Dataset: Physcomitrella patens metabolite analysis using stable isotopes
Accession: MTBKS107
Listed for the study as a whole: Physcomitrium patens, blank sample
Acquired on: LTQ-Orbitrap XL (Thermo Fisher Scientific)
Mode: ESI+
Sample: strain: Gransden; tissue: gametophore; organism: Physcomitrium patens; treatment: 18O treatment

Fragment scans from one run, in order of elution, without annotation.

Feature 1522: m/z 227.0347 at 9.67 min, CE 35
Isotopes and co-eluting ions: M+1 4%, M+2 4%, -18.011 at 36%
109.092 (1), 121.053 (1), 133.152 (1), 137.088 (1), 139.180 (2), 144.121 (2), 153.031 (2), 154.981 (40), 165.160 (2), 169.216 (7), 181.108 (3), 182.910 (2), 186.081 (24), 189.004 (2), 191.108 (11), 195.202 (1), 203.978 (2), 206.238 (2), 207.136 (5), 209.068 (100), 210.014 (2), 211.103 (4), 214.842 (4), 215.879 (2)

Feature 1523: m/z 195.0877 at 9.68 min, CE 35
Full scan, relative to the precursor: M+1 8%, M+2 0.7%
111.129 (2), 114.121 (2), 138.155 (33), 139.156 (100), 150.167 (1), 151.180 (2), 152.070 (4), 155.054 (73), 168.015 (1), 173.101 (2), 175.009 (2), 176.047 (2), 177.993 (15), 179.232 (3)

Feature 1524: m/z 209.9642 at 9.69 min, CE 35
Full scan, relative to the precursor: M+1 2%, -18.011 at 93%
130.018 (4), 164.021 (2), 168.969 (13), 175.123 (2), 187.049 (1), 190.105 (1), 191.919 (100), 192.996 (24), 194.071 (46), 194.932 (3), 195.967 (2)

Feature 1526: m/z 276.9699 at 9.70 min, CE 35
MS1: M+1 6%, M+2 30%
171.160 (3), 186.118 (1), 190.026 (3), 200.130 (2), 203.007 (2), 204.929 (100), 206.027 (9), 221.092 (2), 229.999 (2), 230.984 (2), 232.063 (3), 235.176 (9), 235.972 (10), 236.932 (3), 244.182 (1), 257.902 (3), 259.024 (5), 260.021 (2)

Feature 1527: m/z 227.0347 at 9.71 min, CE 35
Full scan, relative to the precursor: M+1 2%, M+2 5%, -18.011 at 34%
109.121 (2), 114.022 (3), 131.046 (1), 134.138 (1), 139.095 (2), 144.159 (2), 153.028 (1), 154.990 (39), 165.140 (3), 167.095 (1), 169.080 (10), 170.049 (3), 171.094 (3), 173.185 (2), 181.030 (4), 181.880 (2), 182.977 (3), 185.938 (27), 188.202 (1), 191.217 (7), 194.998 (5), 197.240 (2), 199.111 (5), 204.101 (2), 206.106 (8), 207.042 (8), 209.056 (100), 209.982 (3), 211.048 (14), 212.059 (3), 213.220 (2)

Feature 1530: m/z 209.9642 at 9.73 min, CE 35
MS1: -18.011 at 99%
130.076 (5), 136.028 (2), 164.139 (1), 168.194 (3), 169.044 (18), 175.086 (3), 182.061 (3), 191.936 (100), 192.983 (31), 194.023 (63), 195.018 (2), 195.937 (2), 198.013 (1)

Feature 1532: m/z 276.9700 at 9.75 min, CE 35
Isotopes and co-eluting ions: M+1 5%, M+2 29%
171.141 (2), 186.107 (1), 190.059 (2), 200.220 (2), 203.080 (2), 204.893 (100), 205.920 (12), 229.899 (2), 231.088 (2), 232.201 (2), 234.953 (7), 235.893 (11), 237.019 (3), 258.041 (3), 259.033 (5)

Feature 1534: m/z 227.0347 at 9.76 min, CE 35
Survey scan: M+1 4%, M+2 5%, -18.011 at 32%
149.089 (1), 151.030 (2), 154.914 (40), 157.129 (1), 169.195 (8), 180.860 (3), 185.933 (24), 191.133 (6), 195.127 (2), 199.083 (1), 203.816 (2), 205.978 (2), 207.173 (3), 209.001 (100), 209.992 (3), 211.070 (6)

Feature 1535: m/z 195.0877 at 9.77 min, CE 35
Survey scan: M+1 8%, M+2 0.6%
100.055 (1), 114.116 (3), 134.127 (2), 138.102 (27), 139.051 (100), 140.068 (1), 150.974 (2), 152.011 (3), 154.959 (76), 168.170 (3), 170.213 (1), 172.949 (3), 178.091 (22), 179.130 (3)

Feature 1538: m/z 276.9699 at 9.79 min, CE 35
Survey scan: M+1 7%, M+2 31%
171.128 (2), 190.023 (3), 200.185 (3), 203.060 (2), 204.884 (100), 205.925 (10), 221.245 (1), 230.174 (2), 231.041 (3), 232.012 (2), 235.085 (7), 235.891 (11), 236.920 (3), 244.203 (2), 253.016 (1), 253.846 (1), 257.158 (1), 258.033 (4), 259.015 (5), 260.028 (2)

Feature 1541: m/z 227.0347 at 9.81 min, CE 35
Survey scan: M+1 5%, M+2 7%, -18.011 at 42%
121.048 (3), 134.125 (1), 147.097 (1), 154.866 (32), 169.203 (7), 171.109 (3), 173.077 (2), 180.993 (3), 183.071 (3), 186.005 (21), 191.238 (4), 195.206 (2), 197.114 (3), 199.060 (4), 207.162 (3), 208.993 (100), 210.022 (7), 210.972 (10), 211.925 (3), 215.068 (2), 215.879 (2), 217.944 (1)

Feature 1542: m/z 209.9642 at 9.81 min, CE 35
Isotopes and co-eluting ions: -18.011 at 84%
130.123 (3), 153.166 (1), 169.072 (8), 175.136 (2), 186.983 (2), 189.078 (2), 191.939 (100), 192.994 (34), 194.074 (48), 195.017 (3), 196.046 (2), 206.791 (1), 209.961 (8)

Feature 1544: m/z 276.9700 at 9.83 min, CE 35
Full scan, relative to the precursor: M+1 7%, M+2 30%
171.213 (2), 190.097 (4), 200.225 (3), 202.915 (2), 204.928 (100), 205.984 (12), 221.205 (2), 222.245 (1), 222.920 (2), 230.087 (2), 230.986 (2), 232.076 (2), 235.123 (9), 235.993 (9), 236.969 (2), 244.242 (2), 253.860 (1), 257.938 (3), 258.981 (6), 259.992 (1), 260.945 (1)

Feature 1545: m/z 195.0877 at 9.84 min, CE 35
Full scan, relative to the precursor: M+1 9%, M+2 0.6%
100.133 (2), 111.075 (3), 114.003 (1), 138.050 (38), 139.083 (100), 149.981 (1), 152.180 (1), 154.960 (67), 160.202 (1), 172.864 (3), 178.098 (16), 179.162 (4), 179.977 (1)

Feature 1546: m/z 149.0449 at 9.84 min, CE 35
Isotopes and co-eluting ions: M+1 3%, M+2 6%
121.076 (3), 131.014 (2), 133.040 (100)

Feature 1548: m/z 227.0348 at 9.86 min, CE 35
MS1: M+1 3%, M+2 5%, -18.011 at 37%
97.068 (1), 135.050 (2), 143.101 (1), 149.155 (1), 155.042 (32), 169.086 (9), 170.149 (2), 180.904 (2), 185.915 (28), 190.135 (2), 191.103 (6), 199.108 (1), 204.190 (2), 205.987 (3), 207.171 (4), 209.007 (100), 211.031 (10), 211.878 (2), 214.857 (2), 218.206 (5)

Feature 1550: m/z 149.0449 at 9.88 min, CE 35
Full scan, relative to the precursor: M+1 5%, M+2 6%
103.094 (2), 104.079 (7), 106.064 (2), 109.045 (7), 120.037 (1), 129.981 (10), 131.108 (11), 131.979 (20), 133.078 (100), 134.139 (14), 141.106 (1)

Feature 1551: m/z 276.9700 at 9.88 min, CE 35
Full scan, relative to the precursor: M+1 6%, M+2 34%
190.059 (2), 203.010 (2), 204.962 (100), 221.170 (2), 235.991 (8), 249.121 (1), 258.943 (4)

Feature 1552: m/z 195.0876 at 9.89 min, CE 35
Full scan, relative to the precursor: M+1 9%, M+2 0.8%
111.066 (3), 114.104 (2), 134.175 (2), 138.106 (33), 139.094 (100), 150.189 (1), 152.145 (3), 154.944 (67), 159.920 (2), 168.008 (1), 172.914 (5), 177.971 (15), 179.078 (4)

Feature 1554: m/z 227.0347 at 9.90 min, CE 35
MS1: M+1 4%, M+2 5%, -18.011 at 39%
101.031 (1), 109.097 (1), 114.028 (3), 153.061 (2), 155.029 (31), 163.214 (1), 164.954 (2), 167.124 (2), 169.172 (8), 171.182 (2), 179.004 (2), 181.113 (2), 182.130 (2), 183.017 (3), 185.220 (2), 185.997 (20), 191.221 (5), 199.082 (2), 200.050 (1), 206.043 (3), 207.037 (3), 209.058 (100), 210.000 (3), 211.032 (11), 212.794 (5)

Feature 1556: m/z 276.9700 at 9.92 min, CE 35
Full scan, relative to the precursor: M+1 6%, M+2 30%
190.067 (3), 200.234 (2), 203.150 (2), 204.870 (100), 206.004 (12), 221.178 (1), 222.212 (1), 222.848 (1), 229.939 (2), 231.122 (2), 235.206 (8), 235.955 (9), 236.965 (3), 244.191 (1), 252.951 (1), 253.761 (2), 257.175 (1), 258.082 (3), 259.112 (5), 260.110 (1)

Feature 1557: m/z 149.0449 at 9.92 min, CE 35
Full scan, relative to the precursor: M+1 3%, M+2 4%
93.083 (2), 107.137 (3), 131.118 (3), 133.022 (100)

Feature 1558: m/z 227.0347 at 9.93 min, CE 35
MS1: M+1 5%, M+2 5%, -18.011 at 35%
94.997 (1), 100.082 (1), 135.178 (3), 141.124 (1), 152.953 (1), 155.031 (33), 169.087 (9), 171.170 (3), 181.143 (6), 182.911 (2), 185.902 (24), 195.124 (2), 198.958 (6), 204.031 (2), 206.207 (5), 207.037 (2), 209.107 (100), 210.002 (3), 211.129 (9), 212.102 (3), 215.017 (3)

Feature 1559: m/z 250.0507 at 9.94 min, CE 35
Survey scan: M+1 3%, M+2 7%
192.996 (1), 204.093 (2), 209.043 (100), 211.077 (2), 218.096 (1), 226.887 (27), 232.027 (7), 233.011 (2), 234.124 (8), 234.889 (15)

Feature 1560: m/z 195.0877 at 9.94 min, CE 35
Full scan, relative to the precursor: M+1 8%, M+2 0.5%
111.083 (2), 114.031 (3), 133.057 (2), 134.063 (3), 135.073 (1), 138.091 (39), 139.087 (100), 150.157 (1), 152.050 (3), 155.002 (68), 160.126 (1), 166.854 (1), 168.076 (2), 172.855 (1), 175.169 (4), 178.204 (15), 179.170 (3), 182.177 (1), 184.028 (1), 186.001 (1)

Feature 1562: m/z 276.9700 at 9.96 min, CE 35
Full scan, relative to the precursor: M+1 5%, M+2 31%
171.198 (4), 186.058 (1), 187.032 (1), 188.993 (1), 190.061 (3), 200.241 (3), 202.850 (3), 204.900 (100), 205.995 (11), 230.022 (2), 231.020 (2), 232.052 (2), 235.219 (7), 235.963 (9), 236.912 (3), 252.860 (1), 253.772 (1), 257.278 (1), 258.030 (4), 258.949 (6), 260.022 (2), 260.884 (1)

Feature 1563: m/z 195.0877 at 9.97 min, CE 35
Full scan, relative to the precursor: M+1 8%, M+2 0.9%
99.933 (1), 111.073 (2), 114.103 (1), 124.113 (1), 132.999 (2), 136.984 (1), 138.177 (48), 139.104 (100), 150.160 (2), 152.048 (3), 155.024 (77), 164.075 (2), 168.204 (3), 172.999 (3), 178.066 (24), 179.099 (3), 180.062 (2), 181.073 (1), 183.995 (2)

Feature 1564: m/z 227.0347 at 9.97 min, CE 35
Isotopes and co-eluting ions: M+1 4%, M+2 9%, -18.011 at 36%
109.091 (4), 113.991 (2), 128.989 (3), 153.015 (2), 154.960 (34), 167.106 (2), 169.150 (6), 181.043 (4), 183.052 (3), 185.001 (3), 186.015 (19), 191.161 (7), 195.135 (4), 197.227 (2), 199.024 (3), 206.007 (2), 207.019 (3), 208.978 (100), 210.085 (2), 211.121 (11), 212.040 (1), 215.158 (2)

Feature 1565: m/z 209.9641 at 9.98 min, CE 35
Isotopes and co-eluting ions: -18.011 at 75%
130.074 (3), 137.953 (1), 149.194 (1), 169.029 (11), 174.974 (2), 177.166 (1), 182.038 (2), 186.946 (2), 191.896 (100), 192.924 (55), 194.018 (44), 194.965 (3), 196.033 (2), 202.118 (1)

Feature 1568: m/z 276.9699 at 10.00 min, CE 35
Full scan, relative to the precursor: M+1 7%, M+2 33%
171.207 (4), 187.979 (1), 189.961 (3), 200.127 (2), 202.989 (2), 204.890 (100), 205.989 (12), 221.242 (2), 229.900 (3), 230.966 (2), 232.150 (2), 233.076 (1), 234.976 (5), 235.887 (12), 236.947 (3), 247.824 (1), 253.749 (2), 257.064 (1), 258.132 (4), 259.082 (4), 260.085 (2)
